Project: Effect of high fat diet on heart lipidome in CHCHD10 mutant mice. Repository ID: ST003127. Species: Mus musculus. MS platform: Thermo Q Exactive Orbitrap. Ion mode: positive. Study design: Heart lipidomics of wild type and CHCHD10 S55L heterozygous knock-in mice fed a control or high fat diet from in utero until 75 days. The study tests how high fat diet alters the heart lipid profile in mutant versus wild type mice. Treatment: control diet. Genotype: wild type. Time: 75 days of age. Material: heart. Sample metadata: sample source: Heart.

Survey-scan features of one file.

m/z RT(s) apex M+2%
665.5484 1156 4.5e5 -
848.6502 1158 1.0e6 -
574.4904 1158 9.4e5 -
820.5211 1158 8.3e5 -
828.5488 1158 7.1e5 -
338.3407 1158 5.2e5 -
613.4791 1159 7.6e5 -
311.2575 1159 6.8e5 -
833.5861 1159 6.0e5 -
586.5190 1160 1.4e6 -
876.5862 1160 1.0e6 -
587.5222 1160 1.0e6 -
591.4977 1161 9.9e5 -
877.5902 1161 9.5e5 -
1178.7604 1162 2.5e6 37
573.4874 1162 2.1e6 -
816.6248 1162 1.2e6 -
884.6125 1162 1.0e6 -
882.6733 1162 9.2e5 -
1161.7301 1163 2.2e6 -
812.5354 1163 1.3e6 -
532.4107 1163 9.1e5 -
812.5492 1163 6.7e5 -
623.5033 1163 6.4e5 -
828.6355 1163 6.3e5 -
766.6100 1165 4.4e6 -
804.6249 1165 3.1e6 -
795.5091 1165 1.9e6 -
812.6928 1165 1.3e6 -
388.3412 1165 9.5e5 -
1143.7241 1165 9.4e5 -
632.5234 1165 9.4e5 -
799.6322 1165 8.5e5 -
1148.3230 1165 7.2e5 -
895.6897 1166 2.8e6 36
764.5585 1166 2.7e6 -
881.6755 1166 1.6e6 -
690.5774 1166 9.7e5 -
814.5384 1166 9.0e5 -
914.6585 1166 6.2e5 -
1147.3265 1166 5.8e5 -
524.5761 1167 1.7e6 -
629.5496 1167 1.6e6 -
808.6209 1167 1.2e6 -
758.6031 1167 1.0e6 -
846.6341 1167 9.7e5 -
795.6702 1167 9.1e5 -
805.5915 1167 8.2e5 -
551.6309 1167 5.8e5 -
832.5218 1168 4.2e6 20
531.4069 1168 2.5e6 -
653.5181 1168 9.3e5 -
708.5559 1168 8.9e5 -
662.9475 1168 4.6e5 -
858.5984 1168 3.7e5 -
876.6445 1169 1.7e6 -
732.5520 1170 1.9e6 -
742.6106 1170 1.3e6 -
716.5941 1170 1.2e6 -
868.6032 1170 5.5e5 -
655.4684 1171 1.9e6 -
848.2713 1171 1.0e6 -
676.5258 1173 4.6e6 -
639.4954 1173 3.0e6 -
662.5721 1173 9.8e5 -
739.5880 1173 8.6e5 -
502.2917 1173 8.5e5 -
707.4901 1174 3.0e6 -
722.5291 1174 2.5e6 -
1186.7633 1174 1.7e6 -
685.4359 1174 1.7e6 -
748.5618 1174 1.6e6 -
361.2727 1174 6.7e5 -
774.5413 1175 5.8e6 -
918.6835 1175 5.7e6 18
960.7679 1175 4.4e6 22
607.3905 1175 2.6e6 -
721.5041 1175 1.7e6 -
706.4943 1175 9.1e5 -
800.5537 1176 2.9e6 -
611.5399 1176 2.4e6 -
363.2887 1177 1.2e6 -
490.4248 1178 2.5e6 -
473.3979 1180 3.8e6 -
491.4280 1180 1.3e6 -
827.5730 1181 3.0e6 -
815.6694 1181 7.2e5 -
800.1029 1182 2.6e6 -
773.5856 1182 1.9e6 -
844.6053 1183 3.2e6 48
742.6114 1183 2.5e6 -
826.5707 1184 5.8e6 -
846.6653 1184 1.4e6 -
828.5722 1184 1.1e6 -
705.5607 1185 2.2e6 -
890.6604 1185 1.5e6 -
758.5675 1186 4.3e6 -
540.5337 1186 1.7e6 -
822.6341 1188 5.9e6 -
755.5773 1188 4.8e6 -
721.5927 1188 8.4e5 -
625.5180 1189 2.0e6 -
655.5647 1189 1.3e6 -
780.6255 1189 8.7e5 -
670.1872 1189 8.2e5 -
781.5906 1190 5.5e6 -
818.5610 1190 3.8e6 -
791.5773 1190 2.6e6 -
767.5774 1190 1.4e6 -
872.6503 1190 9.7e5 -
1195.7550 1190 7.2e5 -
385.2727 1190 5.9e5 -
795.6080 1190 4.4e5 -
734.6039 1191 2.0e6 -
313.2730 1191 1.1e6 -
870.6168 1191 5.9e5 -
643.5281 1192 1.1e6 -
834.5389 1192 7.5e5 -
649.5185 1192 6.7e5 -
766.5108 1192 4.7e5 -
633.5799 1192 4.2e5 -
798.6346 1193 4.9e6 12
916.7429 1193 4.4e6 14
833.6492 1193 4.0e6 15
750.5400 1193 3.3e6 -
641.5132 1193 1.3e6 -
842.5642 1193 7.0e5 -
718.5720 1193 5.6e5 -
474.4020 1193 4.9e5 -
1074.0616 1195 5.7e6 37
610.6235 1195 4.7e6 10
663.4935 1195 3.2e6 -
581.5721 1195 3.1e6 -
575.4902 1195 2.8e6 6
1096.0433 1195 2.3e6 30
595.5875 1195 2.2e6 -
282.2783 1195 2.2e6 -
534.5239 1195 1.7e6 -
852.5857 1195 1.6e6 30
679.4688 1195 1.5e6 -
552.5341 1195 1.4e6 -
667.5285 1195 1.3e6 -
816.5531 1195 1.2e6 -
745.5919 1195 8.2e5 -
712.5854 1195 7.9e5 -
858.5966 1195 7.8e5 -
560.4701 1195 7.7e5 -
860.6118 1195 7.5e5 -
832.5824 1195 7.1e5 -
692.6407 1195 6.4e5 -
587.5386 1195 6.2e5 -
596.5237 1195 4.6e5 -
553.3685 1195 4.2e5 -
582.5931 1196 5.3e6 10
596.6093 1196 2.2e6 -
846.6342 1196 1.6e6 -
665.5096 1196 1.2e6 -
798.5388 1196 1.2e6 -
748.5254 1196 6.5e5 -
826.6606 1196 5.4e5 -
772.5219 1196 5.0e5 -
611.1837 1196 5.0e5 -
685.4347 1196 4.8e5 -
754.6159 1196 4.0e5 -
666.6858 1196 3.9e5 -
564.5345 1196 3.2e5 -
585.5632 1196 3.0e5 -
689.5101 1197 5.6e6 -
852.6455 1197 4.3e6 19
868.6049 1197 7.8e5 -
281.2944 1197 7.2e5 -
775.5441 1197 5.8e5 -
574.5164 1197 4.5e5 -
921.5902 1197 4.5e5 -
819.5974 1197 4.2e5 -
865.5729 1197 4.1e5 -
627.6479 1197 2.9e5 -
705.4847 1198 2.4e6 32
876.6453 1198 1.2e6 -
736.5845 1198 8.2e5 -
724.5630 1198 7.2e5 -
895.5734 1198 6.9e5 -
892.6068 1198 3.9e5 -
875.6258 1198 3.3e5 -
866.5867 1198 3.2e5 -
724.5240 1198 3.0e5 -
844.6428 1199 4.8e6 -
804.5882 1199 3.6e6 -
818.6390 1199 1.4e6 -
827.6183 1199 1.1e6 -
830.5652 1199 1.1e6 -
849.5964 1199 8.7e5 -
584.5605 1199 7.6e5 -
799.5435 1199 4.9e5 -
818.5943 1199 4.7e5 -
837.6814 1199 3.9e5 -
928.7379 1199 3.1e5 -
856.5813 1199 2.9e5 -
894.6208 1199 2.8e5 -
622.5395 1200 9.0e5 -
790.5740 1200 5.5e5 -
715.5272 1200 4.7e5 -
766.5363 1200 3.8e5 -
1050.8360 1200 3.8e5 -
714.5877 1200 3.6e5 -
874.6277 1200 3.1e5 -
612.1815 1200 3.0e5 -
578.5500 1202 1.7e6 11
822.5391 1202 9.9e5 -
775.6027 1202 6.0e5 -
600.5323 1202 5.5e5 -
1177.7785 1202 3.9e5 -
520.5084 1202 3.4e5 -
731.5764 1203 2.0e6 -
560.5395 1203 1.8e6 -
710.5700 1203 1.7e6 -
750.5588 1203 1.7e6 -
890.6617 1203 1.6e6 -
742.5354 1203 1.4e6 -
1155.8013 1203 1.0e6 32
816.5262 1203 9.4e5 -
704.5943 1203 7.9e5 -
872.6801 1203 4.3e5 -
1012.7242 1203 3.4e5 -
741.3909 1203 3.4e5 -
1025.7347 1203 3.2e5 -
874.6666 1204 4.9e6 18
540.5332 1204 7.2e5 -
855.6573 1204 4.8e5 -
856.6809 1204 4.2e5 -
771.6356 1204 4.0e5 -
717.5895 1204 3.8e5 -
579.5331 1204 3.3e5 -
793.6125 1205 2.5e6 -
830.6524 1205 8.1e5 -
730.6094 1205 3.7e5 -
990.7424 1205 3.1e5 -
728.6025 1205 2.9e5 -
822.5991 1206 2.9e6 -
790.5341 1206 1.7e6 -
600.5063 1206 8.5e5 -
709.5112 1206 4.2e5 -
609.5273 1206 3.4e5 -
605.5505 1207 2.5e6 11
784.5251 1207 1.7e6 17
1180.7748 1207 7.7e5 29
878.6607 1207 4.1e5 -
824.6511 1209 5.9e6 14
828.6470 1209 4.2e6 -
337.2730 1209 1.9e6 -
818.5629 1209 1.3e6 -
1163.7490 1209 9.3e5 25
954.6843 1209 7.6e5 -
1134.7863 1209 5.9e5 39
1156.7621 1209 5.5e5 -
833.6032 1209 5.4e5 -
670.5606 1209 4.9e5 -
1173.7562 1209 3.2e5 -
853.6782 1210 1.2e6 -
932.7028 1210 8.3e5 -
791.5372 1210 7.1e5 -
886.6281 1210 6.7e5 -
806.6426 1210 5.7e5 -
1185.7296 1210 5.5e5 -
964.7285 1210 3.8e5 -
767.5780 1211 1.1e6 -
716.5571 1211 6.2e5 -
714.6010 1211 4.6e5 -
783.6317 1212 1.6e6 -
614.5534 1212 4.8e5 -
639.4949 1213 4.9e6 10
824.6118 1213 4.0e6 -
872.7163 1213 2.5e6 19
563.4640 1213 1.7e6 -
700.5651 1213 8.7e5 -
1130.7515 1213 7.1e5 -
579.4378 1213 6.2e5 -
819.6415 1213 6.1e5 -
696.5752 1213 3.7e5 -
650.5343 1213 3.5e5 -
909.5890 1213 2.9e5 -
617.5134 1214 1.7e6 17
655.4692 1214 1.7e6 -
558.5085 1214 1.4e6 -
523.4715 1214 1.2e6 -
1108.7704 1214 8.1e5 24
738.6226 1214 7.3e5 -
768.5851 1214 5.5e5 -
888.6440 1214 5.0e5 -
835.6641 1214 4.3e5 -
685.1411 1214 3.9e5 -
563.5506 1214 3.8e5 -
827.6607 1214 3.7e5 -
685.2635 1214 3.4e5 -
772.6204 1216 5.6e6 -
813.6819 1216 5.0e6 13
681.4841 1216 4.6e6 10
805.6763 1216 4.3e6 12
756.6326 1216 2.7e6 11
794.6423 1216 1.6e6 -
751.5623 1216 1.0e6 -
549.4869 1217 5.3e6 9
643.5285 1217 3.8e6 11
605.4535 1217 2.4e6 -
822.6373 1217 1.5e6 -
285.2417 1217 1.1e6 18
567.4974 1217 8.7e5 -
388.3414 1217 8.5e5 -
625.5186 1217 8.0e5 -
1006.8121 1217 6.2e5 -
361.2729 1217 4.7e5 -
1171.7533 1218 2.7e6 26
825.6852 1218 1.3e6 17
852.5854 1218 1.0e6 23
651.5336 1218 4.1e5 -
853.6456 1218 3.9e5 -
829.6791 1219 7.8e5 -
387.2886 1219 6.1e5 -
870.6205 1219 4.0e5 -
808.6656 1219 3.6e5 -
691.5258 1220 4.1e6 16
311.2574 1220 3.5e6 -
697.3644 1220 1.8e6 -
669.5439 1220 1.7e6 19
736.5858 1220 1.2e6 19
922.2888 1220 8.2e5 65
757.5923 1220 4.1e5 -
782.6496 1220 3.3e5 -
707.5004 1223 1.5e6 -
850.6664 1224 3.0e6 16
916.6776 1224 2.4e6 22
842.5432 1224 1.0e6 17
876.6832 1224 8.7e5 -
854.6607 1224 7.1e5 -
803.6634 1224 6.3e5 -
742.5738 1224 5.7e5 -
893.6787 1224 5.5e5 -
802.5718 1225 5.8e6 -
821.6491 1225 4.2e6 15
770.6025 1225 1.4e6 -
627.5333 1225 6.1e5 -
570.5270 1225 3.0e5 -
848.5528 1226 1.1e6 -
824.5531 1226 8.4e5 -
818.5418 1226 5.5e5 -
824.6508 1227 4.8e6 -
604.5061 1228 3.8e6 10
890.6617 1228 2.8e6 -
1132.0922 1228 1.2e6 34
796.6184 1228 4.7e5 -
672.5549 1228 3.5e5 -
1154.0745 1230 5.6e6 33
593.5134 1230 2.7e6 12
667.6699 1230 2.2e6 13
653.6536 1230 2.1e6 13
530.5291 1230 1.5e6 -
624.6029 1230 1.0e6 -
550.6275 1230 1.0e6 -
652.5860 1230 9.2e5 -
264.2679 1230 5.6e5 -
684.5782 1230 4.5e5 -
676.9979 1230 2.9e5 -
282.2784 1230 2.8e5 -
639.6357 1231 6.0e5 -
700.4724 1231 5.2e5 -
699.4692 1231 3.1e5 -
822.5995 1232 2.8e6 -
692.6165 1232 7.1e5 -
263.2365 1232 5.1e5 -
553.3891 1232 4.1e5 -
836.5441 1232 3.4e5 -
551.5499 1233 2.3e6 -
678.6021 1233 1.7e6 13
972.7331 1233 1.2e6 35
994.7135 1233 8.5e5 15
652.6699 1233 5.9e5 -
844.5800 1233 4.9e5 -
551.6306 1233 4.7e5 -
845.5845 1233 4.3e5 -
703.4808 1233 3.9e5 -
598.5760 1233 3.9e5 -
720.6484 1233 3.4e5 -
721.6532 1233 3.0e5 -
726.4889 1234 1.1e6 -
962.7846 1234 7.4e5 -
709.4962 1234 6.7e5 -
706.6329 1234 3.1e5 -
646.5237 1234 2.9e5 -
718.6093 1236 4.2e6 11
1180.0899 1236 1.9e6 38
826.6655 1236 1.6e6 -
828.6890 1236 1.0e6 -
1158.1082 1236 5.2e5 -
821.5855 1236 3.1e5 -
850.5673 1236 2.9e5 -
712.5860 1237 2.6e6 38
679.6700 1237 1.6e6 -
618.5811 1237 1.2e6 -
717.5413 1237 9.9e5 50
600.5702 1237 9.4e5 -
